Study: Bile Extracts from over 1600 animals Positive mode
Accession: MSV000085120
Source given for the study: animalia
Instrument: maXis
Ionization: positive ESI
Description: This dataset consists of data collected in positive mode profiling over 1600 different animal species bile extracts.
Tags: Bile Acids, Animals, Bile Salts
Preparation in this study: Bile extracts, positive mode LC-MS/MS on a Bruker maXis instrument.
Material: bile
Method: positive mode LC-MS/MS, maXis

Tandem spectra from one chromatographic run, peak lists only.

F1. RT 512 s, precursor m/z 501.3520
501.3537:999 158.9646:138 184.8896:80 226.9494:73 252.8775:51 159.9650:35 235.1008:34 178.1136:27 253.2631:26

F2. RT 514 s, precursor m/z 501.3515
501.3535:999 158.9628:183 235.0936:155 184.8862:128 226.9525:107 498.3867:32 235.0591:32 435.1218:27 499.3936:27 184.8645:26

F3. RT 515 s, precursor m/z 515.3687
515.3666:999 513.5097:73 283.2639:66 184.8836:65 284.2692:63 115.0792:54 207.0640:53 217.0714:52 513.3843:46 250.0055:45

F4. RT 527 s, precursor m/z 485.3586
485.3600:999 184.8897:65 158.9558:47 456.3846:36 242.9153:33 465.2062:31 144.0194:31 178.0956:30 217.0778:29

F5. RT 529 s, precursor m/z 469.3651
469.3627:999 453.3819:147 329.1759:135 200.9553:103 189.0021:61 454.3868:54 216.9106:41 135.0020:40 392.9208:39

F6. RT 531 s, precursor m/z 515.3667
515.3675:999 184.8853:111 256.2613:111 244.9665:75 174.9384:68 135.0016:67 197.1352:60 242.8445:59 498.3730:55 243.9462:55

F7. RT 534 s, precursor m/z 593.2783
593.2735:999 142.9360:162 252.8716:152 311.2874:126 591.2403:101 591.4484:87 532.4730:87 590.4815:72 591.1833:70 202.9048:64

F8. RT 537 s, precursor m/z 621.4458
621.4477:999 540.0056:245 468.3497:227 558.0148:188 393.9633:111 413.9747:97 619.5004:94 455.9736:79 477.9673:72 477.9911:72

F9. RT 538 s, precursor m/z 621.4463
540.0029:999 621.4506:769 477.9790:437 558.0229:321 393.9734:290 468.3663:290 475.9990:264 226.9511:256 455.9807:178 216.9267:171

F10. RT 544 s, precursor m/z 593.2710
593.2746:999 591.4739:201 320.8613:171 591.2485:117 252.8710:109 142.9404:104 591.4117:87 195.1031:84 283.2433:78 223.1266:74

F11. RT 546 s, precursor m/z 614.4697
546.4868:999 547.4808:432 226.9510:163 548.4910:144 158.9637:122 176.0613:70 216.9215:65 134.9936:57 140.0670:57 200.9454:57

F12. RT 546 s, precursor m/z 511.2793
142.9364:999 256.2584:207 142.9048:143 264.2707:129 256.2246:107 284.2958:93 264.2466:92 266.2798:84 228.2319:82 265.2649:61

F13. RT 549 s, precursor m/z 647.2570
164.9198:999 232.9060:371 142.9376:267 645.5146:59

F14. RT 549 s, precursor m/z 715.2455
164.9205:999 232.9036:606 142.9377:178 300.8914:123 232.8549:52 210.9189:46 647.2588:43

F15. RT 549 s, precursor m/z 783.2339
232.9061:999 164.9200:736 142.9362:211 226.9485:108 158.9645:101 300.8960:95 368.8752:62 234.9033:61 781.1926:61 300.8629:49

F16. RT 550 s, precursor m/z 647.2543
164.9203:999 232.9046:288 142.9343:168 166.9183:58 645.5045:42

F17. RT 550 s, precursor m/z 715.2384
164.9167:999 232.9051:807 142.9412:211 300.8816:114 579.2638:87 652.4716:76 351.2090:59 165.1564:46 169.0871:45

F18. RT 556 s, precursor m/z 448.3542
407.3257:999 425.3379:278 426.3421:133 408.3208:107 165.0882:106 448.3475:79 124.0854:66 386.3564:58 391.2541:58 425.2836:54

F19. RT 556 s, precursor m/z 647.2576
164.9180:999 232.9068:211 142.9370:180 166.9165:74 645.4747:49 645.5238:44 468.2888:41 468.3642:40

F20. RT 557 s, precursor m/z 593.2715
142.9368:999 593.2733:861 591.4559:150 142.9101:121 153.0521:97 160.9496:86 144.9269:77 511.2581:73 167.0612:70 591.2658:70

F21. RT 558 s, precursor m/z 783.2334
232.9055:999 164.9218:511 226.9463:103 300.8827:93 310.9242:83 158.9668:65 647.2518:62 300.8435:49 781.1900:49 166.9132:47

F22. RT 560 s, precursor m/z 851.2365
232.9066:999 164.9157:487 300.8962:419 355.0584:302 299.0524:243 359.0326:180 404.1058:167 158.9589:164 223.0701:156 226.9513:156

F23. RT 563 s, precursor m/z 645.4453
645.4443:999 164.9174:982 218.0911:375 232.9045:231 142.9413:219 643.5185:125 601.4651:96 164.8510:95 142.9160:92 643.4695:82

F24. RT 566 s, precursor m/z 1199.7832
1199.7776:999 1197.7559:197 226.9476:56 362.9256:56 420.8677:36 168.0679:30 993.5456:25 1197.5775:25 472.8443:24 476.8116:24

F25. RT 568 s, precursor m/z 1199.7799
1199.7778:999 1197.7703:55 1197.8436:30 226.9485:25 864.4774:13 731.4154:13 1196.7606:13

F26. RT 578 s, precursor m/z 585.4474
585.4509:999 226.9478:266 200.9455:233 158.9585:132 243.9407:120 216.9233:102 176.0630:72 530.3933:68 244.9781:66 134.0098:58

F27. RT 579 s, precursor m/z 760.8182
226.9512:999 216.9233:434 200.9502:229 218.9099:100 336.9192:95 354.8966:89 362.9296:77 352.9086:75 158.9654:66 488.8599:62

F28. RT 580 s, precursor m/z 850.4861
404.1112:999 850.4876:439 226.9518:371 405.1157:217 404.0541:135 216.9231:120 232.9106:94 406.1148:90 135.0045:89 593.2822:72

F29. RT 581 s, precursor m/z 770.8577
226.9502:999 158.9626:213 362.9198:173 430.9161:128 200.9501:82 294.9171:63 294.9427:62 216.9279:58 164.9179:54 243.9365:41

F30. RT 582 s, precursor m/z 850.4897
404.1075:999 850.4982:315 226.9483:280 405.1206:264 376.0888:129 232.9079:108 200.9473:95 406.0947:73 310.9112:66 216.9253:60

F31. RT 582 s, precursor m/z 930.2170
226.9479:999 866.6689:553 216.9250:455 270.9654:420 200.9499:390 158.9637:344 362.9237:324 356.0694:280 336.9253:270 420.9064:243

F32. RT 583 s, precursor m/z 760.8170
226.9489:999 216.9203:494 158.9645:345 352.9007:203 200.9496:184 218.9173:172 284.9125:95 362.9252:91 294.9182:90 158.9276:66

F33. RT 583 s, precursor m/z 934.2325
931.2244:999 932.2278:820 930.2191:425 226.9488:230 934.2335:181 866.6688:171 867.6522:116 362.9238:104 216.9157:75 664.3605:71

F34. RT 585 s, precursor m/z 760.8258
226.9501:999 216.9220:408 158.9633:293 218.9145:240 362.9186:136 352.9048:133 420.8783:129 352.8667:82 265.9491:75 284.9015:68

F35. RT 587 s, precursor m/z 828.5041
226.9521:999 382.1284:639 762.3919:450 364.1153:367 216.9187:325 352.8973:279 383.1303:244 217.1248:217 158.9631:186 294.9407:184

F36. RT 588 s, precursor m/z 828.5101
226.9477:999 382.1290:821 364.1159:553 762.3937:510 216.9234:337 148.0026:292 362.9258:226 298.0749:215 383.1049:214 810.5093:212

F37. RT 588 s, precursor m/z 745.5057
200.9517:999 226.9503:392 685.4379:384 336.9278:357 270.9795:245 686.4335:201 687.4258:161 158.9621:138 685.3038:105 404.9138:99

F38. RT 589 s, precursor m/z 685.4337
685.4344:999

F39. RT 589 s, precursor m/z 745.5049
200.9523:999 685.4506:542 226.9457:283 686.4251:200 336.9210:167 404.9109:161 270.9739:139 687.4418:76 216.8993:67 243.9399:60

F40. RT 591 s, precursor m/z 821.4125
685.4376:999 686.4374:487 226.9504:296 216.9216:177 158.9599:134 687.4291:129 200.9539:122 226.9297:111 804.4366:110 703.4536:96

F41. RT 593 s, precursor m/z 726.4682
685.4366:999 686.4394:454 687.4429:121

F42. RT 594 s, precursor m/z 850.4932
404.1077:999 850.4975:447 226.9534:303 405.1105:265 848.6586:265 216.9186:204 158.9623:172 200.9543:146 336.9309:100 406.0956:90

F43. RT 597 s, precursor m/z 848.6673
404.1115:999 848.6658:595 226.9500:370 405.1091:216 158.9652:165 200.9514:119 216.9245:112 336.9093:96 404.0004:75 176.0639:59

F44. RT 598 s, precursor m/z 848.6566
848.6599:999 404.1033:580 226.9510:529 405.1194:218 158.9622:143 200.9476:135 216.9237:131 404.0509:78 270.9774:77 336.9266:70

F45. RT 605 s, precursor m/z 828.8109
226.9506:999 216.9162:438 352.8977:302 158.9648:260 264.2719:246 762.4033:184 252.2765:162 382.1343:155 294.9376:151 265.2673:150

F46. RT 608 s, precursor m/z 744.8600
200.9533:999 226.9539:624 270.9748:421 336.9269:298 336.8983:153 135.0014:123 158.9645:119 216.9151:115 404.9113:107 132.9898:69

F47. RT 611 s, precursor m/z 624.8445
622.0311:999 226.9494:505 216.9198:261 540.0072:163 158.9610:153 623.0347:145 200.9478:139 621.9128:65 270.9774:64 475.9710:64

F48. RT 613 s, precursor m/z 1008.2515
1005.2401:999 1004.2534:620 1006.2459:567 226.9485:393 430.9083:203 1005.1272:156 498.8963:125 1003.2567:92 666.8417:84 472.9042:79

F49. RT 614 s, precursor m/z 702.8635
226.9505:999 158.9619:316 362.9272:104 227.9538:56 294.9368:44

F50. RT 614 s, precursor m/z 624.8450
622.0230:999 226.9482:262 216.9192:260 158.9619:217 623.0362:210 539.9982:151 218.9189:90 477.9909:84 331.9510:69 475.9835:65

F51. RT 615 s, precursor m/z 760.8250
226.9483:999 216.9225:308 158.9590:173 352.8911:164 200.9448:148 218.9237:138 336.9247:94 294.9449:65 362.9196:65 226.9000:61

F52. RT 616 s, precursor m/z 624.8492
622.0289:999 158.9631:342 226.9493:298 216.9234:208 623.0288:156 540.0045:128 621.9402:124 218.9229:85 200.9456:68 622.9750:68

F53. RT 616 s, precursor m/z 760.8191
226.9481:999 216.9220:511 200.9537:230 352.8874:172 158.9632:139 218.9177:136 422.8837:77 227.9584:75 336.9269:64 134.9989:60

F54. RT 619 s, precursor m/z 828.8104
226.9505:999 216.9201:507 352.8993:425 158.9639:316 362.9248:171 270.9690:136 420.8760:136 200.9463:129 354.8848:129 294.9277:127

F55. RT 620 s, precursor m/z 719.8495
226.9496:999 243.9392:204 200.9556:183 244.9804:177 310.9156:161 158.9669:151 216.9219:151 430.9086:122 135.0012:117 107.9669:98

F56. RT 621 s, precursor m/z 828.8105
226.9501:999 216.9214:225 352.8957:151 422.8797:113 218.9138:109 420.8822:103 270.9796:101 362.9152:97 826.4739:92 134.9980:86

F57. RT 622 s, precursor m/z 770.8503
226.9513:999 158.9628:207 362.9219:165 294.9347:73 430.9092:52

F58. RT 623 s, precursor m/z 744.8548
200.9538:999 226.9508:491 270.9817:280 336.9271:179 158.9674:108 404.9150:80 294.9325:79 540.8901:53 134.9875:52 268.9643:46

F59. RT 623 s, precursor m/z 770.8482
226.9498:999 158.9621:173 362.9270:120 294.9395:80 430.9140:73 227.9549:64

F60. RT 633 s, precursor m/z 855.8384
226.9491:999 854.2303:247 294.9431:226 158.9579:186 362.9298:175 135.0046:141 430.9095:138 378.9008:135 379.9083:131 446.9092:125

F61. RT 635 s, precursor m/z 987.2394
985.2324:999 226.9510:925 987.2393:762 158.9639:338 430.9062:190 270.9780:170 985.1161:162 362.9306:154 200.9474:134 420.8734:90

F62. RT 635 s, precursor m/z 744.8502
200.9509:999 226.9494:344 270.9747:280 336.9197:272 135.0036:228 158.9592:120 200.9189:108 404.9099:100 218.9211:73 472.8989:68

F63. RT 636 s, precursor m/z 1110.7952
430.9125:999 226.9453:754 362.9227:456 498.8936:333 566.8707:260 702.8723:175 200.9522:127 634.8715:122 363.9423:115 158.9609:114

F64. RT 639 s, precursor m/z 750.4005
709.3771:999 711.3794:597 710.3798:513 226.9525:197 712.3823:105 750.4091:77 216.9186:69 709.2573:67 200.9548:56 270.9745:50

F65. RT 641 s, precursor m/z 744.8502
200.9496:999 336.9232:750 226.9518:569 270.9739:474 404.9135:190 472.9076:175 135.0025:153 540.8990:129 406.9500:124 158.9676:110

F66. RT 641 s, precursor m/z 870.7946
226.9510:999 430.9106:301 362.9188:195 200.9505:167 868.6928:163 868.6566:127 158.9648:112 270.9589:102 498.9103:100 226.8889:84

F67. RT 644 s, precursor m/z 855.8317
226.9508:999 158.9664:297 200.9482:266 362.9230:154 270.9821:117 310.9397:111 854.2322:97 243.9497:89 447.8679:83 216.9171:72

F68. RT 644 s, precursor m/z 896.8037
226.9518:999 200.9505:291 420.8722:259 216.9206:205 352.8900:185 158.9603:178 362.9244:155 336.9156:143 218.9165:129 354.8867:122

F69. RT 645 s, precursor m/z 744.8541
200.9527:999 226.9543:261 336.9282:196 270.9737:165 134.9995:154 158.9613:99 226.8899:46 216.9215:42 430.9055:42

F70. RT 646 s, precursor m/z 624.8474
622.0287:999 226.9491:578 158.9604:351 216.9184:313 200.9527:267 623.0195:249 539.9984:223 621.9167:123 218.9167:97 477.9807:94

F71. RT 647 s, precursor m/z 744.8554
200.9515:999 226.9488:305 270.9745:260 336.9198:172 134.9999:127 336.8909:84 404.9121:75 362.9225:60 216.9234:59 158.9382:57

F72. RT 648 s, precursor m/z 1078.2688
1078.2651:999 226.9494:458 430.9149:138 158.9591:106 362.9306:101 226.9099:66 437.1950:57 155.1014:56 270.9814:54 294.9317:51

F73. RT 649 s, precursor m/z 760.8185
226.9509:999 216.9223:254 158.9651:252 226.9223:208 200.9540:151 362.9227:135 352.8982:134 336.9171:117 294.9435:110 420.8929:107

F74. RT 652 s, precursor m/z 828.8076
226.9498:999 216.9221:438 158.9600:252 352.8872:245 218.9097:229 200.9485:169 420.8776:152 336.9161:146 362.9276:143 294.9346:142

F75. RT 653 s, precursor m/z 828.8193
226.9519:999 216.9255:307 158.9619:215 352.8966:165 218.9224:148 284.9018:148 420.8882:147 200.9502:143 430.9147:127 362.9204:108

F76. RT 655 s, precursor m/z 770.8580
226.9510:999 158.9612:187 362.9251:109 430.9110:70 227.9561:43

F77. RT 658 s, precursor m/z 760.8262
226.9477:999 216.9199:446 158.9629:239 352.8911:200 200.9543:197 218.9212:173 336.9284:110 270.9713:109 134.9971:99 420.8769:81

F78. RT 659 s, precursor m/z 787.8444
226.9525:999 158.9606:296 200.9592:228 243.9433:214 362.9280:172 216.9210:125 294.9506:120 176.0699:114 379.9129:112 135.0050:101

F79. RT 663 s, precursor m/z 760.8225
226.9495:999 216.9222:436 158.9643:361 200.9508:257 158.9415:204 362.9215:198 270.9761:176 227.9510:139 420.8655:104 352.8907:89

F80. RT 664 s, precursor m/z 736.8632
226.9511:999 158.9624:233 362.9220:183 270.9791:135 430.9189:73 294.9347:72 258.9008:54 396.9199:52 135.0001:50 431.9276:49

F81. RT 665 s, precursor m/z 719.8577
226.9503:999 158.9645:166 243.9417:137 294.9369:95 380.9340:87 200.9461:86 176.0679:84 312.0110:80 270.9823:70 312.9790:64

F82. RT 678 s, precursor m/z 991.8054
226.9489:999 158.9650:225 362.9228:217 430.9145:211 498.9016:156 243.9328:137 515.9049:120 135.0011:117 294.9230:117 311.9166:114

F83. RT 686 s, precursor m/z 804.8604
226.9517:999 362.9203:331 430.9183:182 158.9613:148 294.9363:109 498.8814:102 566.9000:90 226.9079:80 270.9781:73 227.9534:72

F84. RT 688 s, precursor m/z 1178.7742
430.9141:999 226.9522:895 566.8912:630 362.9228:572 498.9031:354 702.8754:185 498.8548:151 702.8167:148 634.8575:138 770.8420:132

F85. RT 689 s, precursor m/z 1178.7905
430.9164:999 226.9518:766 362.9257:535 566.8886:474 498.9004:414 634.8832:321 702.8715:256 770.8706:150 362.8881:148 432.9094:112

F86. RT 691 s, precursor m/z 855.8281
226.9487:999 158.9643:340 447.9041:309 243.9443:185 362.9186:181 200.9474:159 244.9799:118 312.0443:115 379.8994:110 270.9843:104

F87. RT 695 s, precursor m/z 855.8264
226.9492:999 158.9615:208 362.9295:154 243.9333:118 294.9358:116 175.0354:113 430.9119:108 227.9549:99 244.9673:92 311.9182:90

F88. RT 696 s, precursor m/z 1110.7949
226.9503:999 430.9144:873 362.9231:699 498.9006:427 566.8951:393 634.8672:186 702.8633:165 294.9468:154 270.9792:147 430.8392:144

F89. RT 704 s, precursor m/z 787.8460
226.9505:999 243.9333:125 158.9608:121 294.9394:91 200.9533:85 447.8996:73 176.0583:66 107.9640:64 312.0283:62 244.9686:59

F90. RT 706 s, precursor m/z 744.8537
270.9751:999 226.9516:907 200.9511:723 336.9263:409 135.0010:219 404.9162:218 406.9540:176 158.9615:153 294.9388:117 362.9306:114

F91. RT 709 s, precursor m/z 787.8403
226.9486:999 158.9595:320 243.9391:317 226.9118:163 200.9466:142 362.9192:129 162.0466:127 244.9760:123 294.9372:123 430.9218:121

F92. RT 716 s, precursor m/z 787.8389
226.9493:999 158.9634:293 243.9331:186 176.0665:119 311.9282:99 362.9269:90 336.9321:82 312.0289:73 294.9343:63 270.9657:56

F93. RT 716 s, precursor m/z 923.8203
226.9493:999 362.9111:205 243.9317:188 226.9196:169 158.9607:166 430.9166:164 270.9818:114 447.9031:111 294.9365:102 379.9105:96

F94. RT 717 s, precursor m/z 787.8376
226.9482:999 243.9403:334 158.9651:313 294.9395:166 362.9259:131 447.9057:114 312.0432:100 315.0055:92 200.9530:87 216.9077:84

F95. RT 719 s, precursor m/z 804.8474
226.9485:999 362.9260:237 158.9624:196 430.9058:176 294.9396:101 566.8868:69 312.0351:51 227.9577:50 498.8933:47 431.9128:46

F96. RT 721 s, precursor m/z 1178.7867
226.9510:999 430.9149:797 362.9267:587 498.8975:556 566.8892:409 634.8710:329 702.8711:328 430.8430:160 294.9189:147 770.8685:142

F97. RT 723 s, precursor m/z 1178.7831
430.9047:999 226.9509:845 362.9217:577 498.8968:512 566.8748:407 702.8541:272 634.8744:248 158.9633:126 770.8586:124 838.8256:106

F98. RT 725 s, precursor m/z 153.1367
153.1366:999 96.0763:110 98.0644:52 111.0903:51 113.1116:49 125.1023:43

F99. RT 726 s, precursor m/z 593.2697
593.2699:999 226.9530:102 158.9603:83 142.9387:78 434.8987:65 352.8993:63 324.8910:57 232.9408:55

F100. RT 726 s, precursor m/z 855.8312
226.9509:999 243.9399:268 362.9228:205 158.9645:160 378.9120:125 430.9107:125 447.9057:123 379.9160:88 200.9460:88 311.9321:85
